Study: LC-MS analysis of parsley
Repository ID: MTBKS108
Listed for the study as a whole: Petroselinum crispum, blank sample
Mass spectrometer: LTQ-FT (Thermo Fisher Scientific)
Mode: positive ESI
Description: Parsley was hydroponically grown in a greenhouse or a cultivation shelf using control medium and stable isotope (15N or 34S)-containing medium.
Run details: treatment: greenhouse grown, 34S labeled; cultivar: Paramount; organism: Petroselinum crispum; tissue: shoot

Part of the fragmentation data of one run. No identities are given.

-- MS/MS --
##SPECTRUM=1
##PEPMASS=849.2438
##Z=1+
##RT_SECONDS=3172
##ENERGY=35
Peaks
{271.057, 43.0}
{433.219, 6.4}
{519.071, 100.0}
{565.066, 12.6}
{583.142, 7.3}
{787.116, 22.4}
{813.196, 9.3}
{831.096, 62.6}

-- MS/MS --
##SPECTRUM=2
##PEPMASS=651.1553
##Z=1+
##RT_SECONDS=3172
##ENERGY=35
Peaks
{271.101, 100.0}
{272.063, 47.5}
{433.104, 4.2}
{519.111, 50.7}
{520.220, 52.1}
{565.170, 4.9}
{566.196, 5.5}

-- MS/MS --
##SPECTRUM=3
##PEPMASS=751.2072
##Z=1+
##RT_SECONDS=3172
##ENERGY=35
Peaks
{233.089, 7.7}
{234.135, 4.4}
{271.068, 100.0}
{272.079, 48.4}
{433.028, 4.3}
{434.124, 5.1}
{503.203, 7.9}
{504.164, 6.2}
{519.121, 81.0}
{520.155, 91.2}

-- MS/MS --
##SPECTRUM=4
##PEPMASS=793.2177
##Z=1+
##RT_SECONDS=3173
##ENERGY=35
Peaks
{271.111, 83.4}
{433.101, 10.8}
{519.059, 100.0}
{545.194, 4.6}

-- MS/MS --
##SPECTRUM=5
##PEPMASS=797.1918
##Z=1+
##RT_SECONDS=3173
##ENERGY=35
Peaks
{261.055, 4.9}
{271.079, 60.4}
{433.076, 7.0}
{519.107, 100.0}
{549.081, 5.8}
{651.164, 4.9}

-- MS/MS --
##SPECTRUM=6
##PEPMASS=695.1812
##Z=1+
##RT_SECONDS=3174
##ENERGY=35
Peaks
{299.090, 6.1}
{315.163, 100.0}
{316.130, 12.3}
{447.135, 5.0}
{563.117, 52.8}
{564.135, 9.4}
{609.068, 4.6}

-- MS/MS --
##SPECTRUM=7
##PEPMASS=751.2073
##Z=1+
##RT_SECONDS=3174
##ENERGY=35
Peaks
{233.062, 7.3}
{271.055, 98.2}
{272.144, 52.3}
{301.147, 5.1}
{433.107, 6.9}
{434.099, 5.5}
{503.151, 6.1}
{504.209, 8.8}
{519.111, 78.7}
{520.092, 100.0}

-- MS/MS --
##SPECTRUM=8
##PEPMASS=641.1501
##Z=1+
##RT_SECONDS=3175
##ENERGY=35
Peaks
{303.130, 96.7}
{339.187, 100.0}
{345.156, 67.4}
{381.126, 12.3}
{411.156, 25.1}
{429.169, 8.9}
{447.173, 9.2}
{479.051, 8.3}
{622.053, 8.4}
{623.090, 78.4}

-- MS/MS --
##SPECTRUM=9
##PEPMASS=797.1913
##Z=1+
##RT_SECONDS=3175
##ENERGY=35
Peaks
{271.039, 56.7}
{433.155, 5.7}
{519.152, 100.0}
{549.175, 5.4}

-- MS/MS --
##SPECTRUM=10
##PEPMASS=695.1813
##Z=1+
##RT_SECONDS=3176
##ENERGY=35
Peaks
{299.098, 5.9}
{315.102, 100.0}
{316.126, 13.8}
{447.174, 4.8}
{563.052, 50.9}
{564.120, 11.2}

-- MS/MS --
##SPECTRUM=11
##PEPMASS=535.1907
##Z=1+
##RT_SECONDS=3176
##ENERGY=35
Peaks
{263.108, 27.4}
{287.127, 88.3}
{353.123, 18.4}
{405.171, 36.0}
{473.337, 20.7}
{491.220, 21.9}
{507.246, 42.0}
{516.736, 40.6}
{517.360, 100.0}
{518.367, 23.8}

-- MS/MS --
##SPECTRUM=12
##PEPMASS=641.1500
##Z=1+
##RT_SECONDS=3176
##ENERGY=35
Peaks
{303.075, 100.0}
{314.958, 5.8}
{339.115, 62.1}
{345.156, 51.9}
{411.127, 19.1}
{447.115, 6.0}
{587.180, 5.3}
{597.414, 7.5}
{622.163, 8.9}
{623.101, 50.6}

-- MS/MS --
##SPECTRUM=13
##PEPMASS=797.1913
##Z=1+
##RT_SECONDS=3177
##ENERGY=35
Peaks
{261.133, 4.5}
{271.062, 65.5}
{272.073, 36.1}
{433.083, 5.8}
{434.048, 5.0}
{519.128, 90.0}
{520.175, 100.0}
{549.139, 6.1}
{550.146, 5.8}
{652.130, 4.3}

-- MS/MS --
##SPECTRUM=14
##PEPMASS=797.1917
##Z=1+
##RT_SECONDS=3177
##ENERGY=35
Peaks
{271.043, 54.6}
{433.201, 6.2}
{519.114, 100.0}
{549.170, 5.2}
{651.120, 4.4}

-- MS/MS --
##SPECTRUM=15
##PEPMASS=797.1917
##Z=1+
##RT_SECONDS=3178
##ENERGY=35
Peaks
{261.106, 5.2}
{271.067, 69.6}
{272.092, 37.0}
{433.147, 6.8}
{434.180, 4.9}
{519.269, 100.0}
{520.173, 99.8}
{550.166, 8.0}
{652.172, 5.7}

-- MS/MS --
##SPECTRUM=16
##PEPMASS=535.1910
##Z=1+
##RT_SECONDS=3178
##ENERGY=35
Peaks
{221.264, 10.1}
{263.154, 13.6}
{273.123, 11.5}
{287.117, 100.0}
{405.035, 31.0}
{449.270, 22.0}
{507.661, 9.9}
{516.621, 17.9}
{517.306, 81.2}
{518.264, 18.5}

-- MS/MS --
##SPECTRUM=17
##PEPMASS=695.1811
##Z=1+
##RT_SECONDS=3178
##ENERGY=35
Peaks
{299.117, 6.4}
{315.159, 100.0}
{316.128, 14.2}
{447.223, 4.9}
{563.110, 48.6}
{564.112, 10.4}

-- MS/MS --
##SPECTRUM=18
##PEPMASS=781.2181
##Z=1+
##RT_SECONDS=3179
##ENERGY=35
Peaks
{286.098, 7.7}
{301.140, 79.2}
{463.072, 9.9}
{505.093, 4.1}
{533.176, 4.6}
{549.114, 100.0}

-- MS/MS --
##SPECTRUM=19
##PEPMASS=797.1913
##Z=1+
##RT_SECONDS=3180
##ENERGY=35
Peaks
{261.090, 5.0}
{271.092, 68.6}
{272.058, 25.4}
{433.043, 6.0}
{519.148, 100.0}
{520.106, 76.3}
{549.148, 6.8}
{550.229, 6.5}
{652.160, 4.4}

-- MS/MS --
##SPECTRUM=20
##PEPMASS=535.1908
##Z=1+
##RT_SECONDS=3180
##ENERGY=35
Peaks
{255.145, 11.5}
{263.152, 13.8}
{287.256, 42.7}
{296.242, 13.8}
{405.203, 19.5}
{473.902, 9.3}
{491.560, 15.1}
{503.430, 8.1}
{517.246, 100.0}
{518.340, 21.3}

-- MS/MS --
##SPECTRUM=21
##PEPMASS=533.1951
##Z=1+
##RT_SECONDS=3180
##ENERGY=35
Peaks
{271.218, 100.0}
{282.236, 46.8}
{283.344, 17.6}
{365.843, 14.1}
{431.006, 15.1}
{474.582, 12.1}
{475.367, 12.4}
{488.980, 19.3}
{515.147, 15.3}
{523.809, 15.5}

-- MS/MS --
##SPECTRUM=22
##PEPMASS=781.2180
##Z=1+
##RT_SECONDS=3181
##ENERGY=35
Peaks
{286.119, 8.1}
{301.081, 79.8}
{463.106, 9.3}
{533.318, 5.5}
{549.132, 100.0}
{695.153, 4.2}

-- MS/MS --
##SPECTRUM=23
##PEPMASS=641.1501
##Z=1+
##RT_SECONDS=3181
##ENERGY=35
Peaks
{303.188, 100.0}
{339.258, 50.1}
{345.160, 62.6}
{411.152, 22.2}
{597.304, 9.9}
{605.046, 14.7}
{609.334, 10.8}
{611.165, 9.2}
{622.259, 13.9}
{623.157, 61.4}

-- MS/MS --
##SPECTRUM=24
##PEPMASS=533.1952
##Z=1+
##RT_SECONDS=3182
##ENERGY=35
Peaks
{261.201, 24.0}
{271.247, 100.0}
{280.192, 14.8}
{353.386, 15.5}
{403.173, 41.8}
{413.727, 12.7}
{487.403, 26.6}
{489.372, 40.4}
{515.231, 62.0}
{516.102, 19.9}

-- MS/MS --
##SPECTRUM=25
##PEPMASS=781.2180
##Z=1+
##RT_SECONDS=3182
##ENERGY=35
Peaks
{258.068, 4.2}
{286.111, 8.7}
{301.076, 77.6}
{463.139, 9.5}
{533.331, 5.2}
{549.179, 100.0}

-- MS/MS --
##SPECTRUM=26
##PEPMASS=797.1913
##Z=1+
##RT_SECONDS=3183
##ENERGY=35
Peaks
{271.070, 63.6}
{272.139, 50.9}
{273.157, 19.6}
{433.151, 4.8}
{519.132, 45.6}
{520.138, 71.1}
{521.110, 100.0}
{551.246, 8.4}
{653.137, 4.4}
{713.087, 4.6}

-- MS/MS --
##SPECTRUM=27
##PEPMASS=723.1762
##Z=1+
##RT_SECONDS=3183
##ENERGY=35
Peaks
{258.101, 4.8}
{286.060, 12.1}
{301.096, 100.0}
{549.227, 19.4}
{637.079, 12.1}

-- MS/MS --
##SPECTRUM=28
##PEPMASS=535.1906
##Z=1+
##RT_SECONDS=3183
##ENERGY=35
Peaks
{264.210, 41.6}
{271.091, 31.4}
{286.821, 83.8}
{288.048, 62.0}
{371.447, 60.8}
{406.311, 70.4}
{445.388, 33.0}
{465.512, 36.5}
{518.217, 100.0}
{519.284, 55.3}

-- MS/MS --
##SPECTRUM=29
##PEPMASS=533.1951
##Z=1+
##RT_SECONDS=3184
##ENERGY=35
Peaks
{271.181, 100.0}
{282.342, 77.1}
{433.104, 58.5}
{475.302, 33.5}
{503.374, 35.8}
{514.789, 39.7}
{515.458, 79.9}
{516.302, 28.3}
{519.517, 28.8}
{523.657, 45.3}

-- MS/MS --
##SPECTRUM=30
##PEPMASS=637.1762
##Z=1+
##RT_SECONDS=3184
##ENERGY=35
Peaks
{286.045, 7.1}
{301.072, 100.0}
{505.140, 57.5}
{619.269, 5.2}

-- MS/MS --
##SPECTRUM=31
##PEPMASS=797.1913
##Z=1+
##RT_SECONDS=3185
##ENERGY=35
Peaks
{271.113, 50.9}
{272.069, 33.3}
{273.109, 20.1}
{434.112, 6.7}
{435.164, 4.5}
{519.157, 39.9}
{520.112, 62.4}
{521.107, 100.0}
{550.285, 4.7}
{653.052, 5.6}

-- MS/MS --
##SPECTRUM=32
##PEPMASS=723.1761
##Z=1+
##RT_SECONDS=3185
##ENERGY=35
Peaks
{258.148, 5.3}
{286.104, 11.2}
{301.125, 100.0}
{549.167, 17.5}
{637.151, 10.4}

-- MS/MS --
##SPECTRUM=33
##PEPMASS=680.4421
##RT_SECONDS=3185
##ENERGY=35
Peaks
{265.005, 21.9}
{271.111, 16.4}
{336.949, 19.2}
{353.165, 22.9}
{367.145, 53.0}
{371.151, 15.0}
{411.084, 100.0}
{424.809, 21.1}
{455.271, 33.7}
{662.213, 50.2}

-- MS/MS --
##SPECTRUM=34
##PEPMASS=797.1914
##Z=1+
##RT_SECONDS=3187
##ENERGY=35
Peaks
{271.054, 58.3}
{272.010, 35.5}
{273.142, 21.2}
{519.086, 34.5}
{520.031, 64.4}
{521.199, 100.0}
{551.251, 6.8}
{653.247, 6.3}
{713.085, 4.9}
{781.191, 4.8}

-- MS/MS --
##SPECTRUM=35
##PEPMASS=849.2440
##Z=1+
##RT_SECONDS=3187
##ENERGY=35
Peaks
{270.998, 35.9}
{272.196, 24.4}
{433.114, 4.3}
{519.096, 56.5}
{520.091, 100.0}
{566.254, 10.1}
{584.191, 8.2}
{788.058, 25.4}
{814.145, 9.0}
{832.048, 88.2}

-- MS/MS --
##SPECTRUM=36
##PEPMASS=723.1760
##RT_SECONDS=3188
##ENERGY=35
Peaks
{258.055, 4.6}
{286.067, 11.3}
{301.107, 100.0}
{549.094, 16.8}
{637.139, 10.2}

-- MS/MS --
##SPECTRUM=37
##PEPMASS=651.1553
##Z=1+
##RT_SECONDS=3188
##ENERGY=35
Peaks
{271.071, 100.0}
{433.191, 4.9}
{519.096, 59.0}
{565.121, 4.2}

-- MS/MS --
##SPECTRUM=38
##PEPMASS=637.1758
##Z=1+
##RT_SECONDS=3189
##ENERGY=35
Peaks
{286.161, 6.7}
{301.121, 100.0}
{505.118, 55.4}

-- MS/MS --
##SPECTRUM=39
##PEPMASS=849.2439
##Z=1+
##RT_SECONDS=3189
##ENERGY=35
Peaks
{271.024, 44.4}
{272.092, 26.8}
{519.136, 73.3}
{520.187, 100.0}
{566.263, 10.6}
{583.687, 6.4}
{584.352, 10.5}
{788.129, 27.9}
{814.017, 8.9}
{832.148, 75.4}

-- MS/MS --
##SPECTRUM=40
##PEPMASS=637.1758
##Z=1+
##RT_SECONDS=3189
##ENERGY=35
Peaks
{286.091, 6.3}
{287.148, 7.1}
{301.128, 95.8}
{302.143, 100.0}
{505.244, 27.5}
{506.252, 82.8}
{620.345, 7.5}

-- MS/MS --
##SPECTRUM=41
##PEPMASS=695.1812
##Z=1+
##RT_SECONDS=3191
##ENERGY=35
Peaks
{299.047, 7.3}
{315.101, 100.0}
{447.168, 4.8}
{563.131, 45.2}

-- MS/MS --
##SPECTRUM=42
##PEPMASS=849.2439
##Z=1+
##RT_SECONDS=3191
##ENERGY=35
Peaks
{271.059, 56.5}
{272.132, 28.7}
{433.388, 7.3}
{519.138, 77.0}
{520.235, 100.0}
{565.499, 7.6}
{584.001, 6.8}
{788.096, 33.3}
{814.156, 8.2}
{832.094, 89.5}

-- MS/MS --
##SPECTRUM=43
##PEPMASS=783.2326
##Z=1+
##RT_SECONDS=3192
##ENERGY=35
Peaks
{301.101, 66.0}
{302.180, 51.0}
{303.212, 24.2}
{345.074, 17.5}
{534.697, 38.5}
{549.172, 26.3}
{550.168, 50.9}
{551.200, 100.0}
{575.028, 18.7}
{765.327, 29.6}

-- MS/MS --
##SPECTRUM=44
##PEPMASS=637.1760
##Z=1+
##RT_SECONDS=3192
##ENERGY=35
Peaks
{286.120, 4.9}
{287.188, 5.5}
{301.043, 84.6}
{302.178, 100.0}
{505.142, 22.3}
{506.129, 76.5}
{620.327, 6.7}

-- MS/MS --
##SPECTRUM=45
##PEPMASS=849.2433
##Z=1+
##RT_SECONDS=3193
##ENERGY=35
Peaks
{271.130, 46.8}
{433.189, 5.1}
{519.083, 100.0}
{565.199, 4.9}
{583.254, 7.1}
{787.218, 15.4}
{831.121, 51.7}

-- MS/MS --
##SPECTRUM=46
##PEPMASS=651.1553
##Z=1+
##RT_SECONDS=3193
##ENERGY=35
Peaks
{271.038, 100.0}
{272.146, 63.1}
{433.181, 4.5}
{434.101, 4.6}
{519.131, 43.4}
{520.106, 59.5}
{566.121, 6.9}

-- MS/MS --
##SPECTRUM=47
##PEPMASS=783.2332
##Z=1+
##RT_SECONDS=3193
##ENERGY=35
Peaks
{301.139, 100.0}
{302.140, 91.4}
{303.126, 37.8}
{535.232, 57.1}
{549.014, 77.4}
{550.017, 93.5}
{551.277, 94.7}
{629.334, 38.5}
{764.586, 80.3}
{765.253, 86.5}

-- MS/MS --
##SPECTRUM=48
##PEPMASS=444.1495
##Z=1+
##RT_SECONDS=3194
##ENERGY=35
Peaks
{188.991, 15.7}
{203.046, 28.3}
{245.091, 28.0}
{269.094, 21.7}
{287.118, 25.5}
{305.085, 14.7}
{391.048, 49.5}
{425.494, 13.5}
{426.399, 28.9}
{427.181, 100.0}

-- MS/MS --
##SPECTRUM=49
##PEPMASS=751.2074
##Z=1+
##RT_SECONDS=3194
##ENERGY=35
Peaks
{258.163, 7.3}
{271.053, 86.5}
{286.112, 10.2}
{301.109, 100.0}
{433.183, 5.9}
{463.088, 45.7}
{503.224, 15.3}
{519.062, 85.5}
{589.239, 11.1}
{733.173, 5.1}

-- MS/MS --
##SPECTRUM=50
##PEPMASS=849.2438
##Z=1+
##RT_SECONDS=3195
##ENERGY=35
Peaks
{271.148, 50.4}
{433.077, 5.3}
{519.161, 100.0}
{565.129, 6.6}
{583.085, 10.0}
{787.231, 14.6}
{813.211, 5.3}
{831.076, 44.3}

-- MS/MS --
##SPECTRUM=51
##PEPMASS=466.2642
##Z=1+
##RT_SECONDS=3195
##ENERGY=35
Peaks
{251.148, 37.8}
{256.752, 36.4}
{258.814, 68.2}
{269.040, 62.3}
{287.252, 27.7}
{295.029, 100.0}
{303.202, 22.0}
{317.252, 32.5}
{448.410, 52.0}
{449.772, 22.6}

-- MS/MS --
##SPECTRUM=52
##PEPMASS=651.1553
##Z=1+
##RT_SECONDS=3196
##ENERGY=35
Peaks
{271.061, 100.0}
{272.059, 80.2}
{434.197, 5.3}
{519.110, 31.9}
{520.128, 78.5}
{566.080, 7.1}

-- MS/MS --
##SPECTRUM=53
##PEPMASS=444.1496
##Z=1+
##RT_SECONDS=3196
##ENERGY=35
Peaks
{189.055, 36.1}
{203.106, 31.3}
{221.029, 25.3}
{245.079, 46.1}
{287.170, 39.4}
{373.093, 29.3}
{390.939, 83.0}
{409.061, 13.0}
{426.441, 22.8}
{427.041, 100.0}

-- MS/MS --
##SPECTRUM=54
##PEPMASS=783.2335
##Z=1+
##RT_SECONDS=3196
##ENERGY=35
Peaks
{301.043, 57.0}
{302.074, 49.9}
{345.048, 50.2}
{381.248, 37.1}
{535.132, 100.0}
{550.332, 42.7}
{551.179, 55.2}
{575.306, 59.3}
{628.832, 35.7}
{765.384, 52.8}

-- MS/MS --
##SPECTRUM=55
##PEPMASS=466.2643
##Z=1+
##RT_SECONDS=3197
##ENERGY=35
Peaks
{155.018, 22.5}
{173.055, 27.7}
{251.035, 32.8}
{258.726, 30.2}
{269.207, 68.4}
{287.108, 61.9}
{294.121, 28.6}
{294.956, 100.0}
{438.281, 28.0}
{448.068, 41.9}

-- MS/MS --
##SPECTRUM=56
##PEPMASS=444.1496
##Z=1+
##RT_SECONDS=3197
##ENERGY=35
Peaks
{188.885, 39.2}
{203.115, 46.2}
{221.035, 15.2}
{245.169, 31.9}
{287.136, 49.4}
{373.093, 14.8}
{391.089, 100.0}
{409.028, 20.0}
{426.354, 22.8}
{427.180, 90.0}

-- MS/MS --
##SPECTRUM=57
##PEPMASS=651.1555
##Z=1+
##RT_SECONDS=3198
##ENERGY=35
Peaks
{271.066, 100.0}
{272.058, 78.2}
{433.009, 4.1}
{434.101, 6.6}
{476.082, 4.7}
{519.106, 35.0}
{520.101, 77.4}
{566.202, 8.4}

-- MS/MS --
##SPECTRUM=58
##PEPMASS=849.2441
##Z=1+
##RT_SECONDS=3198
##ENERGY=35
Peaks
{271.079, 50.6}
{433.234, 7.5}
{519.161, 100.0}
{565.097, 6.2}
{583.063, 7.2}
{687.271, 4.9}
{787.157, 11.3}
{831.172, 40.3}

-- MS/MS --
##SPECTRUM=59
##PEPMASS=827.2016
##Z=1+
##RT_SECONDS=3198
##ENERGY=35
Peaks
{271.104, 96.8}
{291.138, 7.3}
{301.071, 19.0}
{313.216, 6.9}
{501.052, 4.2}
{519.002, 100.0}
{549.163, 26.3}
{579.187, 18.7}
{809.354, 9.6}

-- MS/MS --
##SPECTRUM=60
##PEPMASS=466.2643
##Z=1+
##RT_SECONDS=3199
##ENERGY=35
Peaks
{136.886, 15.2}
{155.034, 18.5}
{187.109, 15.9}
{221.144, 22.2}
{251.207, 21.5}
{257.017, 21.8}
{269.008, 72.7}
{287.038, 100.0}
{294.959, 78.9}
{317.045, 21.4}

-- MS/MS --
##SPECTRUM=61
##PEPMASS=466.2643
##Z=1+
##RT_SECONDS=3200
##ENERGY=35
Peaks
{250.982, 31.2}
{252.090, 44.2}
{259.127, 35.0}
{287.947, 53.6}
{318.318, 43.7}
{406.260, 37.2}
{423.219, 89.0}
{449.406, 100.0}
{450.124, 47.3}
{457.989, 49.0}

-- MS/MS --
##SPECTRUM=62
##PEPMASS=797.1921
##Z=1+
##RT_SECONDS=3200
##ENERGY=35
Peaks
{271.048, 72.8}
{433.094, 5.7}
{519.097, 100.0}
{549.052, 8.1}

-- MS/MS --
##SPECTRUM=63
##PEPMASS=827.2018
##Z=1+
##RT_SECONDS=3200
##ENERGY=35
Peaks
{271.085, 100.0}
{291.099, 6.8}
{301.162, 17.6}
{313.076, 5.1}
{403.101, 4.9}
{519.130, 97.0}
{549.112, 27.1}
{561.166, 4.5}
{579.200, 25.8}
{809.288, 8.2}

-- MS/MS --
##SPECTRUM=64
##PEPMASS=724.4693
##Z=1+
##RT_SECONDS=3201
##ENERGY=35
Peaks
{301.101, 100.0}
{302.135, 68.7}
{323.086, 24.8}
{341.167, 25.5}
{367.090, 59.7}
{381.020, 46.0}
{385.078, 35.0}
{411.194, 63.1}
{424.832, 27.3}
{706.397, 28.0}

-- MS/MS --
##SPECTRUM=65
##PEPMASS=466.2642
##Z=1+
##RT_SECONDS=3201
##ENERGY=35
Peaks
{180.219, 15.4}
{258.801, 14.2}
{270.336, 15.6}
{294.963, 48.9}
{295.946, 31.5}
{389.320, 13.1}
{423.239, 44.4}
{440.367, 17.6}
{449.311, 100.0}
{458.661, 13.6}

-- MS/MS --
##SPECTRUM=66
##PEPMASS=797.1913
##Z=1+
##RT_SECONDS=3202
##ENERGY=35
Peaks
{271.117, 70.9}
{433.058, 6.0}
{519.064, 100.0}
{549.064, 10.0}
{651.214, 4.1}
{779.226, 4.5}

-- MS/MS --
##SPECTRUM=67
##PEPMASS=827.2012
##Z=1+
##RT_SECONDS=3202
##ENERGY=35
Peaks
{270.998, 99.6}
{291.156, 8.2}
{301.186, 21.4}
{309.159, 4.5}
{519.059, 100.0}
{549.201, 24.4}
{561.255, 4.1}
{579.186, 25.8}
{651.225, 4.9}
{809.031, 16.0}

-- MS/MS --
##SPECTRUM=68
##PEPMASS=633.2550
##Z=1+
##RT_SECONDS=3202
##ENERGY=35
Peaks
{597.292, 30.2}
{615.266, 100.0}

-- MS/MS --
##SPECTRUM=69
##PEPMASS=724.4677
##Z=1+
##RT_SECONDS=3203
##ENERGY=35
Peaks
{301.126, 97.4}
{302.118, 100.0}
{341.159, 33.8}
{353.153, 40.2}
{367.104, 69.9}
{381.017, 34.7}
{411.124, 91.9}
{425.100, 37.1}
{455.201, 30.1}
{706.306, 45.4}

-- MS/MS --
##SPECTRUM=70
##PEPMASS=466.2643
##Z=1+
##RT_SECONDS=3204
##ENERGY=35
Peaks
{222.011, 15.4}
{270.114, 32.7}
{287.206, 34.7}
{288.086, 31.0}
{295.717, 27.0}
{333.159, 19.6}
{423.365, 61.4}
{449.054, 100.0}
{450.299, 19.1}
{458.187, 14.7}

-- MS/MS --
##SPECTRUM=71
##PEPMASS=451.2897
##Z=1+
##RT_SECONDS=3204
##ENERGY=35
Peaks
{209.915, 22.7}
{226.941, 15.8}
{270.810, 17.7}
{328.224, 27.8}
{359.296, 16.9}
{393.430, 34.5}
{407.279, 68.3}
{433.318, 100.0}
{434.220, 25.0}
{436.266, 20.9}

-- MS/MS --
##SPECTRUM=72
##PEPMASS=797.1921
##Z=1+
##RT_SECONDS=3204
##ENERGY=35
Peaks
{261.152, 5.4}
{271.058, 77.8}
{519.094, 100.0}
{549.201, 9.8}

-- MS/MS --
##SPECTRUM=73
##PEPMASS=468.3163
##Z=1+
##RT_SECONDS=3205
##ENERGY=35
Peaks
{287.320, 9.0}
{289.162, 15.3}
{303.080, 74.4}
{422.330, 8.7}
{423.469, 7.7}
{427.268, 8.0}
{435.761, 15.4}
{450.139, 100.0}
{450.899, 41.8}
{454.221, 8.7}

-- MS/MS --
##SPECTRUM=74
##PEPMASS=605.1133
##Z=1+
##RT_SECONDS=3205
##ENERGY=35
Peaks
{271.077, 100.0}
{519.128, 7.0}

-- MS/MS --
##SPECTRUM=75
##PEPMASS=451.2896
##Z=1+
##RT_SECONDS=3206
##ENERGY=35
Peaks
{271.255, 15.1}
{272.070, 17.2}
{289.140, 24.1}
{326.981, 19.0}
{392.183, 15.9}
{393.377, 26.3}
{407.250, 98.6}
{423.356, 17.7}
{428.289, 46.5}
{433.249, 100.0}

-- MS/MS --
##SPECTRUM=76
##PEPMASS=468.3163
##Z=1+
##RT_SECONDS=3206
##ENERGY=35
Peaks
{220.157, 13.4}
{288.206, 13.5}
{303.234, 46.2}
{380.228, 13.8}
{400.255, 12.2}
{406.235, 10.6}
{408.110, 10.9}
{422.097, 11.2}
{450.369, 100.0}
{459.563, 12.3}

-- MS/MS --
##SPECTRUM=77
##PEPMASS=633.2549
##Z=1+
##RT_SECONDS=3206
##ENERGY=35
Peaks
{597.250, 32.8}
{615.192, 100.0}

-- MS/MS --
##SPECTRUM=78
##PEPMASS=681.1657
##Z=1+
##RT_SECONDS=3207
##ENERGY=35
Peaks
{286.095, 9.9}
{301.085, 100.0}
{463.149, 6.3}
{549.169, 47.1}
{595.141, 4.7}

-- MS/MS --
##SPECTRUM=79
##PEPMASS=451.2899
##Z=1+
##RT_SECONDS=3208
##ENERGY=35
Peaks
{271.120, 49.3}
{317.347, 27.4}
{339.164, 32.1}
{363.301, 25.7}
{407.280, 38.5}
{415.193, 29.3}
{421.131, 19.9}
{433.151, 100.0}
{434.244, 38.4}
{441.766, 42.1}

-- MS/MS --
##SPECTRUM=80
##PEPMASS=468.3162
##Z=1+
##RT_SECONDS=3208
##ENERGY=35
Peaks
{150.188, 6.7}
{289.122, 7.4}
{303.133, 38.5}
{331.165, 9.9}
{408.085, 7.5}
{409.225, 6.3}
{424.191, 23.3}
{440.045, 16.0}
{450.248, 100.0}
{451.426, 9.8}

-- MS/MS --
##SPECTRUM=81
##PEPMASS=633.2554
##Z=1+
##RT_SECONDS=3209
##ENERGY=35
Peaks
{597.387, 38.1}
{615.300, 100.0}

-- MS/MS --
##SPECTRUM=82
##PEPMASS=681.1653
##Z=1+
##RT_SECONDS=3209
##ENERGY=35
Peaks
{286.043, 10.3}
{301.063, 100.0}
{463.156, 5.2}
{549.077, 57.0}
{595.269, 6.5}

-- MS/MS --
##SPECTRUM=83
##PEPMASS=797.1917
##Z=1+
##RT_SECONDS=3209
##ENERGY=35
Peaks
{262.037, 4.4}
{271.057, 100.0}
{272.064, 73.9}
{519.233, 74.1}
{520.082, 84.1}
{549.341, 7.0}
{550.286, 19.9}
{780.278, 7.1}

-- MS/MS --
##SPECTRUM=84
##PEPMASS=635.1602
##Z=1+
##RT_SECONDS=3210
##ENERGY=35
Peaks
{255.116, 100.0}
{301.113, 5.1}
{417.124, 5.5}
{503.111, 82.4}
{549.011, 4.2}
{598.273, 7.1}
{616.306, 18.4}
{617.289, 9.8}

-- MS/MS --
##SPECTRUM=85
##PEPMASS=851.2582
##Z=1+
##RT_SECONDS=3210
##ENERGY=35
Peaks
{271.032, 75.2}
{433.104, 8.8}
{519.123, 100.0}
{603.275, 8.5}
{832.703, 4.0}
{833.359, 8.1}

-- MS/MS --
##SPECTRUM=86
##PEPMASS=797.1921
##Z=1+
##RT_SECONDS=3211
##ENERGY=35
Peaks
{261.189, 5.4}
{271.069, 100.0}
{272.111, 49.6}
{519.093, 55.5}
{520.089, 89.6}
{532.094, 4.7}
{549.195, 7.2}
{550.225, 15.0}
{780.242, 9.7}

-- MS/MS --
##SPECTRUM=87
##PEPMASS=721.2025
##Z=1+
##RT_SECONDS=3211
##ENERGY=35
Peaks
{271.040, 100.0}
{272.124, 5.9}
{289.142, 10.2}
{433.119, 26.7}
{519.159, 11.9}
{559.185, 17.1}
{703.041, 5.8}

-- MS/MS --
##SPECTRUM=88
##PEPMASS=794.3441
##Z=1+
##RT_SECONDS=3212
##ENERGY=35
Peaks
{271.192, 92.5}
{272.178, 50.0}
{286.149, 15.1}
{519.173, 67.5}
{520.220, 60.5}
{632.412, 36.0}
{732.162, 15.4}
{750.231, 18.0}
{762.215, 19.4}
{776.233, 100.0}

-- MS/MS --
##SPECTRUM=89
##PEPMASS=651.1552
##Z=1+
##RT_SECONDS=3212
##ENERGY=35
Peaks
{271.084, 100.0}
{433.008, 4.8}
{519.110, 59.0}
{565.122, 5.3}

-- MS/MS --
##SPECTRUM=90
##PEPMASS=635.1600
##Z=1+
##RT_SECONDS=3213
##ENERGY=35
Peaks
{255.028, 100.0}
{417.083, 5.1}
{503.044, 86.5}
{549.130, 4.4}
{616.260, 9.6}

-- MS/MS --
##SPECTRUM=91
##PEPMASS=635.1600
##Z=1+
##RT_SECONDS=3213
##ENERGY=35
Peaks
{255.086, 69.9}
{256.004, 72.2}
{418.124, 4.6}
{503.067, 27.6}
{504.133, 100.0}
{618.289, 4.7}

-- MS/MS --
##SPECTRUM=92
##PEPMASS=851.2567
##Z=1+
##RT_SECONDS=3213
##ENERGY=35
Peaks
{271.089, 86.9}
{433.112, 7.9}
{519.119, 100.0}
{603.173, 7.9}
{833.192, 12.5}

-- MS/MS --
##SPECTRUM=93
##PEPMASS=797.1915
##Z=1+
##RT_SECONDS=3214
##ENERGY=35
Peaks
{261.161, 4.9}
{271.097, 100.0}
{272.119, 57.4}
{404.136, 4.9}
{519.084, 58.5}
{520.140, 89.8}
{549.127, 9.1}
{550.174, 18.6}
{666.075, 5.2}
{779.854, 12.9}

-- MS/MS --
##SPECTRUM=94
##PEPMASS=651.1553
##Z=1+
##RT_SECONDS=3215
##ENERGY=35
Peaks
{271.051, 100.0}
{433.158, 4.7}
{519.078, 60.5}
{565.163, 5.1}

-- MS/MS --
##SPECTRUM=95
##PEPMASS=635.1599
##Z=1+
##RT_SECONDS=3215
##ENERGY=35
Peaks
{255.070, 84.8}
{256.104, 77.1}
{418.046, 4.6}
{460.089, 4.1}
{503.234, 38.8}
{504.144, 100.0}
{550.071, 4.9}

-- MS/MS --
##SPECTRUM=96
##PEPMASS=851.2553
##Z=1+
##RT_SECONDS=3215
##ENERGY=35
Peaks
{271.062, 81.6}
{433.081, 10.1}
{475.086, 4.4}
{519.165, 100.0}
{603.327, 5.7}
{833.119, 16.2}

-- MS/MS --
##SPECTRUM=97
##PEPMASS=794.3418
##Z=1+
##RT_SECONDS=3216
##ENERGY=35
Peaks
{271.133, 74.4}
{272.063, 46.3}
{448.231, 12.2}
{519.223, 49.6}
{520.150, 100.0}
{522.354, 14.9}
{618.414, 12.7}
{727.626, 13.0}
{762.237, 15.6}
{776.340, 69.9}

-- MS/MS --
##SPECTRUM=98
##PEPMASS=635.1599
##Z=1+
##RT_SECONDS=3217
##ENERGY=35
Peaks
{255.092, 80.1}
{256.032, 70.3}
{503.122, 32.7}
{504.108, 100.0}
{550.063, 5.2}

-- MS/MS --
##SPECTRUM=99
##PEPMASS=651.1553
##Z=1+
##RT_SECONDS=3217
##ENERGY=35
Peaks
{271.098, 100.0}
{433.150, 4.8}
{519.121, 58.6}
{565.099, 4.8}

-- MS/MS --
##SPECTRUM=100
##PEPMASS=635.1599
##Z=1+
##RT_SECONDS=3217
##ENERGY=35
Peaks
{255.041, 76.8}
{256.045, 49.5}
{257.153, 40.3}
{301.144, 8.6}
{419.184, 4.5}
{503.286, 18.4}
{504.188, 32.5}
{505.210, 100.0}
{551.139, 4.8}
